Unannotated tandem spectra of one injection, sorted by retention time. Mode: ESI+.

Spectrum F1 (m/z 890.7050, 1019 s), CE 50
[729.3902 = 75, 715.5657 = 72, 654.3538 = 100, 467.1841 = 70]

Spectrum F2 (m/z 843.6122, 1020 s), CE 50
[558.7366 = 100]

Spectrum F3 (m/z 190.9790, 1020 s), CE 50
[154.1970 = 49, 105.9629 = 100, 94.5621 = 51, 91.9858 = 46, 63.1293 = 55, 62.1623 = 53, 57.5249 = 47]

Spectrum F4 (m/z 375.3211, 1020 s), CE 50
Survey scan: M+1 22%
[228.4317 = 90, 176.0299 = 87, 70.5696 = 100]

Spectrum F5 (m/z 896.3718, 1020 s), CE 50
[4257.9985 = 96, 3716.9917 = 100, 1693.6709 = 96]

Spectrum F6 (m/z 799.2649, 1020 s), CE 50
[1149.8901 = 94, 808.4385 = 100]

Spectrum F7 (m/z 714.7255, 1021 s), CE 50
[556.1611 = 100]

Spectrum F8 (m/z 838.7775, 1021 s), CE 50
[732.2361 = 99, 609.5862 = 91, 585.9627 = 100, 552.3861 = 96, 424.3441 = 92, 288.8125 = 98, 189.1452 = 97, 117.8861 = 85, 99.8885 = 98]

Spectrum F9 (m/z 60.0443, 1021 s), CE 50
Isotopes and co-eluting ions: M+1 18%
[60.0443 = 100, 43.0178 = 35, 42.0338 = 2]

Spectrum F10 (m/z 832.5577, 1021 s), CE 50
[129.1023 = 24, 126.0813 = 19, 120.0811 = 64, 110.0708 = 100]

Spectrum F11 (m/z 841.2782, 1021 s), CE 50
[841.2717 = 100, 767.4450 = 94, 484.2811 = 68]

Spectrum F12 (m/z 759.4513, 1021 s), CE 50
[441.4250 = 100]

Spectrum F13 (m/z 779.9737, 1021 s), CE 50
[2548.6311 = 100, 1671.2915 = 98]

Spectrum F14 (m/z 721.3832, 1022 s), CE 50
[120.0809 = 43, 110.0713 = 100, 86.0963 = 87, 84.0811 = 48]

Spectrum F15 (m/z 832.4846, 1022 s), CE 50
[792.8867 = 100, 790.0801 = 82]

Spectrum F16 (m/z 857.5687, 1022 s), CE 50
[790.4742 = 81, 789.9820 = 100, 742.8159 = 41, 726.4286 = 53, 725.9232 = 61]

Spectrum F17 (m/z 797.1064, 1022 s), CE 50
[654.3599 = 100]

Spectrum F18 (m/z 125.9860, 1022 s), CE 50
[120.2689 = 34, 108.0445 = 100, 91.2774 = 30, 90.8062 = 30, 83.4781 = 34, 56.8921 = 33]

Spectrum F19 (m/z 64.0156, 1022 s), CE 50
[60.3007 = 79, 59.5651 = 85, 59.0800 = 78, 58.4833 = 87, 57.8673 = 78, 54.9554 = 83, 54.2519 = 83, 53.5647 = 100, 53.4520 = 76, 53.1130 = 83, 52.5287 = 78, 51.0287 = 100, 50.6835 = 84, 47.6890 = 78, 46.5971 = 86, 46.1473 = 82, 42.4142 = 76, 42.4049 = 82, 41.2331 = 80]

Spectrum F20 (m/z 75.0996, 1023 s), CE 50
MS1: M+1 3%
[75.0996 = 100, 47.0685 = 11]

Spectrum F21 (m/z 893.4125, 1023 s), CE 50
[610.3252 = 100, 508.7327 = 80]

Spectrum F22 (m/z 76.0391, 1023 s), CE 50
[76.0392 = 100, 61.0374 = 51, 60.0900 = 50, 53.4290 = 51]

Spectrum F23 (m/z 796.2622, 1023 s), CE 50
[324.9452 = 30, 110.0714 = 100, 86.0963 = 50, 84.0807 = 74]

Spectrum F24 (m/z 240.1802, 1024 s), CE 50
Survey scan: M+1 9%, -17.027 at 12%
[228.4249 = 100, 228.0057 = 44, 170.9799 = 42, 101.6176 = 47, 100.4033 = 44, 98.2724 = 47, 84.8039 = 47, 82.8125 = 48]

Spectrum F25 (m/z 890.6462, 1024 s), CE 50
[656.3778 = 54, 654.3598 = 100, 591.3266 = 55]

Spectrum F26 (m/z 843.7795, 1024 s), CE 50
[801.0422 = 59, 767.4485 = 100, 654.3651 = 56]

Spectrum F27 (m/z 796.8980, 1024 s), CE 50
[754.2734 = 89, 715.9114 = 94, 712.2054 = 90, 672.1472 = 100, 655.3660 = 95, 646.6174 = 81, 520.5883 = 85, 494.2690 = 95, 467.1886 = 88, 432.5915 = 80]

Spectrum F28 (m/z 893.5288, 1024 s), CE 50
[708.0224 = 100, 628.0427 = 71]

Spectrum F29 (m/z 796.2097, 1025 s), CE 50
[781.8853 = 61, 266.2546 = 51, 143.9928 = 45, 120.0810 = 68, 110.0713 = 100, 84.0810 = 54]

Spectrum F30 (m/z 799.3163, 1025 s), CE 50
[939.7568 = 94, 831.4696 = 100]

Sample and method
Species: Homo sapiens (uninfected)
Instrument: Thermo Orbitrap Exploris 240
Material: red blood cells
Time: 8 h
Treatment: vehicle (DMSO)
Health: uninfected
Run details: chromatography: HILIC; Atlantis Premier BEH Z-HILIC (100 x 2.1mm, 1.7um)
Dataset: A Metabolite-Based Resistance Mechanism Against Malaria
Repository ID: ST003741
